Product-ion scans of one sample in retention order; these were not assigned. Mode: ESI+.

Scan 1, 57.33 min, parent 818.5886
184.014	100
759.516	78
550.395	16
677.676	6
508.476	4
760.367	3

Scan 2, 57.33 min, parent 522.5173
522.518	100
256.260	57
284.291	30
266.281	24
504.507	14
95.085	10
109.100	7
97.100	3
123.115	3
280.260	2
184.071	2
254.281	2
111.116	1

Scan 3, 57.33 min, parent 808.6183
184.071	100
146.980	13
625.509	10
603.527	5
124.998	3
749.500	2

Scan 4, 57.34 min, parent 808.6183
749.494	100
625.637	17
184.038	11
750.569	3
198.140	2

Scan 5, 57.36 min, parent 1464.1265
744.600	100
745.602	97
719.586	85
718.611	75
720.612	44
746.616	20
758.645	15
759.700	12
732.599	12
733.680	11
1404.105	9
927.708	8
928.766	7
902.711	7

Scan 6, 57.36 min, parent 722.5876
184.071	100
185.075	26
186.075	12
124.998	3

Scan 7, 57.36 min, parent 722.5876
183.945	100
185.012	20
576.701	19
598.576	19
599.632	18
186.045	15
577.612	7
668.671	6
483.528	4
481.277	4
484.510	2
384.172	2

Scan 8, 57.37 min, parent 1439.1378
720.645	100
718.641	63
719.623	60
721.699	60
732.792	12
734.695	11
733.712	8
901.697	7
903.738	5
1380.299	5
902.717	4
735.802	3
904.660	3

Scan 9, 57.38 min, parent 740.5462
681.474	100
146.980	48
740.547	30
535.502	20
279.265	14
557.483	11
362.273	6
363.276	3
361.269	3
121.100	2
95.084	2

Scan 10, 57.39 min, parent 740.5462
681.481	100
682.313	16
662.685	4
723.538	4
710.942	3
486.364	3
722.921	3
616.535	2
264.237	2
456.411	2

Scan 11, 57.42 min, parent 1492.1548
774.637	100
718.632	81
745.685	37
746.614	34
771.657	26
747.722	25
744.615	24
720.643	19
770.683	18
721.642	17
748.650	17
788.676	16
732.618	13
772.756	11

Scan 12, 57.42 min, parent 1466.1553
721.663	100
720.691	83
745.638	66
744.636	50
746.656	39
722.632	27
759.665	12
734.716	11
735.646	11
719.635	10
718.670	10
747.652	9
748.692	8
758.650	8

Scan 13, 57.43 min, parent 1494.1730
774.645	100
720.640	70
775.630	67
718.601	52
719.608	47
788.645	21
732.753	11
789.697	10
957.767	9
776.672	9
748.712	9
733.647	9
745.697	8
1434.245	8

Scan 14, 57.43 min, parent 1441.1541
720.627	100
721.625	75
722.601	13
734.666	13
735.704	13
719.758	12
903.751	9
904.786	6
1381.220	6
732.737	3
718.670	3
902.589	2
733.679	2
1382.052	2

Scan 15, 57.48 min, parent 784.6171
184.021	100
725.681	36
724.610	11
767.722	6
587.697	6
601.681	5
661.790	5
319.987	5
638.653	4
185.906	3
741.623	2
504.423	2

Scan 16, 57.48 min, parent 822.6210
763.615	100
184.091	41
643.823	14
639.674	11
292.059	10
462.262	10
422.397	9
790.328	8
479.480	3
185.125	3
804.696	3
310.325	2

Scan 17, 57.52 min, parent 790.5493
605.649	100
649.238	50
731.724	28
754.639	23
484.479	22
692.650	12
610.627	11
371.321	10
497.458	9
223.893	5

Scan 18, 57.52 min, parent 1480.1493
720.686	100
760.644	77
759.683	32
758.637	23
721.648	22
734.638	21
719.702	17
761.651	17
718.634	17
735.639	16
774.739	14
943.719	8
745.649	8
744.661	8

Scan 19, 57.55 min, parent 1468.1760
747.636	100
721.667	80
720.671	68
746.658	66
722.623	63
748.634	49
723.668	18
761.679	16
745.672	16
735.604	13
930.680	11
760.695	11
1409.217	9
762.787	8

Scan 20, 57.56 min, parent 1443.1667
721.641	100
722.618	88
720.664	46
723.617	37
735.648	15
736.611	14
905.635	7
734.724	7
904.742	6
906.571	5
1384.219	4
737.669	3
903.813	2

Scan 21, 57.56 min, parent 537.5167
282.276	100
299.302	27
281.292	22
95.085	2

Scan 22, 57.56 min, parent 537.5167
281.256	100
297.262	57
225.286	46
183.195	25
263.323	20
155.178	18
127.062	17
123.109	13
167.164	13
169.173	12
264.252	7
150.987	5
257.181	4
388.725	4

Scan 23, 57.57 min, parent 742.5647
683.489	100
537.517	41
146.980	30
742.562	20
559.499	13
184.071	12
682.476	6

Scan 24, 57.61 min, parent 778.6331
184.071	100
186.075	34
185.074	28
565.764	7
542.469	6
131.063	5

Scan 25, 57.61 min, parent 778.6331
637.683	100
760.778	74
390.333	71
490.395	66
387.311	54
719.822	52
184.069	47
388.331	40
391.411	36
185.092	33
660.174	33
392.196	32
650.467	31
593.554	30

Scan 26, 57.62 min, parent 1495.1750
721.592	100
775.624	69
720.588	62
722.697	54
776.648	53
774.698	49
748.748	38
1136.632	37
749.744	31
1124.581	26
747.654	22
735.735	18
1137.597	16
789.695	15

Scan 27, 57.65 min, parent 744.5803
184.038	100
603.572	26
504.407	10
684.558	3
480.415	2

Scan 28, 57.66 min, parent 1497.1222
184.071	100
198.087	33
1298.158	29
104.106	18
186.074	16
185.074	14
464.344	12
1269.454	12
1123.823	10
1233.090	10
1191.062	9
911.050	8
961.413	7
320.395	7

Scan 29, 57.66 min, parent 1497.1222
1125.228	100
1126.264	91
1138.737	88
1137.631	81
722.737	71
776.550	66
1112.882	57
777.771	45
721.618	37
723.597	33
720.745	33
734.714	28
751.685	25
750.830	25

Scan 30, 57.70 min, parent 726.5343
364.175	100
390.406	30
708.611	21
597.536	18
564.614	17
513.037	17
601.862	14

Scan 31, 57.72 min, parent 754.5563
735.801	100
365.349	100
695.535	43
537.635	25
490.506	24
364.309	19
464.564	16
347.212	14
366.442	13
613.691	13
390.397	13
724.231	12
184.052	12
631.614	11

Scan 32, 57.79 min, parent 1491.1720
746.693	100
744.657	65
720.607	23
747.659	23
745.701	20
770.714	16
760.748	14
927.743	10
758.652	9
1431.244	7
759.651	5
929.806	5
771.812	4
1432.323	4

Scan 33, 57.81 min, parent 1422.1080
926.210	100

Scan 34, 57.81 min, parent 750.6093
184.071	100
186.075	46
185.075	45
187.079	10
124.999	3
188.080	2

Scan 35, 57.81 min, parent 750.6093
184.019	100
186.011	52
185.042	46
364.389	13
187.157	8
732.658	7
494.512	5
722.134	5
390.657	5
566.688	4
741.957	3
707.538	3
314.223	3
570.439	3

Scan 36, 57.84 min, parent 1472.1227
749.736	100
722.703	99
723.678	77
747.674	65
748.793	60
721.587	57
750.784	51
724.835	48
932.840	46
907.810	34
720.674	29
763.831	28
751.676	24
739.407	21

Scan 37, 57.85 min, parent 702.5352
339.285	100
313.270	21
364.257	17
266.281	8
95.085	4
265.249	4
390.272	3
109.100	3
121.100	3
97.100	3
135.115	3
149.131	2

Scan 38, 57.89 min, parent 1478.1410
732.725	100
746.670	96
760.736	24
718.711	23
758.848	15
915.702	14
929.605	13
744.690	9
731.643	8
831.889	8
734.480	8
917.865	7
721.695	7
745.614	7

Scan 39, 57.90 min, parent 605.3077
279.111	100
271.202	58
223.049	47
215.140	34
159.078	19
335.173	16
297.121	15
147.115	13
213.161	12
243.171	11
241.059	11
343.082	11
193.039	10
361.092	7

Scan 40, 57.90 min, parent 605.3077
265.235	100
267.316	34
266.255	24
322.335	20
247.297	18
165.115	16
530.579	15
531.676	12
320.356	11
175.055	11
339.349	10
193.233	9
249.228	9
340.383	9

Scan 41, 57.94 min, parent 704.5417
340.289	100
341.292	65
339.285	61
184.071	44
365.260	15
364.257	10
267.285	10
314.273	9
366.263	9
266.280	7
95.085	6
313.270	6
121.100	5
97.100	5

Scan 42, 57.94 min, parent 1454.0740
720.611	100
732.662	73
733.817	71
721.716	50
747.634	43
706.620	33
734.689	29
707.591	27
746.783	19
1394.410	18
761.685	16
890.623	9
718.713	7
858.623	6

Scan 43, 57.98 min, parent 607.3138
607.313	100
280.114	81
279.111	60
281.117	41
223.049	17
298.125	14
224.052	12
495.188	10
297.121	10
344.084	10
336.177	9
299.127	8
241.059	7
337.179	7

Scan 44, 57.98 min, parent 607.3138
551.288	100
337.193	60
336.188	60
495.222	44
279.065	40
335.179	39
280.091	34
550.340	29
281.175	28
272.195	28
494.228	21
271.176	19
298.090	18
273.265	16

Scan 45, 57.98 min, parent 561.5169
279.265	100
95.084	40
121.100	31
109.100	25
135.115	24
97.100	21
97.064	21
561.517	20
93.069	18
107.084	15
149.131	11
123.116	10
111.115	7
543.508	6

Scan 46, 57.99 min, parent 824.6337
184.150	100
644.698	57
765.566	45
764.493	16
768.482	13
262.051	9
646.863	9
781.559	7
806.908	7

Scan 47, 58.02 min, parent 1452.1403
746.730	100
720.747	93
732.762	77
706.587	60
731.662	25
718.742	24
705.719	12
930.900	12
692.643	11
721.377	10
745.746	10
889.604	10
747.658	10
736.125	8

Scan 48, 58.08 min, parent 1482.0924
747.732	100
721.771	95
746.593	79
1482.095	72
735.701	29
776.065	27
761.607	23
760.939	23
720.789	22
1337.694	19
1336.980	19
748.755	19
954.985	18
1117.036	18

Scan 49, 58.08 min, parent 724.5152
184.071	100
120.965	74
164.006	53
185.074	39
186.075	31
279.265	28
441.232	16
95.085	15
121.100	15
135.115	12
97.064	11
109.100	11
145.996	9
97.100	9

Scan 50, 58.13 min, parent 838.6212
184.094	100
496.362	19
829.285	13
614.212	9
198.133	4

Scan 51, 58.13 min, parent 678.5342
537.517	100
184.071	35
314.272	25
282.275	22
313.269	19
315.276	18
239.233	8
109.100	5
297.277	5
95.084	4
257.244	4
365.258	3
99.115	3
113.131	3

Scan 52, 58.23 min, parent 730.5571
340.288	100
339.285	61
341.291	59
184.071	43
391.275	16
392.278	11
390.272	10
293.299	3
292.295	2
95.084	2

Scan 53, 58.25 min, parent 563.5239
563.530	100
97.100	71
111.115	44
95.084	34
280.268	28
109.100	27
121.100	17
135.115	16
279.265	15
281.272	13
125.131	12
123.115	12
307.295	7
122.103	7

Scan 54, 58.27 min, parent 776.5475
184.071	100
185.074	34
385.269	28
186.075	26
294.312	7
392.288	7
187.079	5
651.235	2
93.069	2
430.064	2
246.841	2
201.048	2

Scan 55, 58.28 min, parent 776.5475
392.290	100
385.284	39
758.588	21
591.588	8
184.027	5
186.114	2
185.087	2

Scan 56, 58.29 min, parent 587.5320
95.084	100
109.100	66
121.100	60
93.069	49
135.115	47
107.084	34
97.100	31
97.064	26
119.084	26
133.099	22
91.053	19
123.115	19
105.069	18
305.279	18

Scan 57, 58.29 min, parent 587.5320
305.253	100
569.665	29
287.295	22
570.625	17
133.116	7
431.451	6
245.264	6
545.399	6
277.293	5
137.110	5
533.394	5
485.472	5
552.811	5
457.333	5

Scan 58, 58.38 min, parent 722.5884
184.093	100
186.025	23
628.386	13
483.384	8
185.001	8
715.310	8
403.311	3

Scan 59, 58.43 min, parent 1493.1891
746.641	100
747.627	35
760.656	16
772.641	10
720.695	9
929.708	7
761.649	5
721.758	4
1433.136	3
773.641	3
930.724	3
1434.212	2

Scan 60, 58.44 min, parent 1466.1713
746.653	100
720.640	85
760.707	18
747.648	15
734.680	11
929.759	10
745.834	9
719.773	8
721.736	8
903.726	8
718.707	7
1407.236	6
744.745	3
748.781	3

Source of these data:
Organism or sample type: Homo sapiens
Mass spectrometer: LTQ Orbitrap Velos
Sample: material: cultured lung cells, lipid extract; treatment: pandemic H1N1 influenza virus (Cal04); strain: Calu-3; method: lipidomics LC-MS/MS, positive mode, C18 column, LTQ Orbitrap Velos; time: 24 h; extract: MPLEx chloroform/methanol, organic phase (lipids)
Data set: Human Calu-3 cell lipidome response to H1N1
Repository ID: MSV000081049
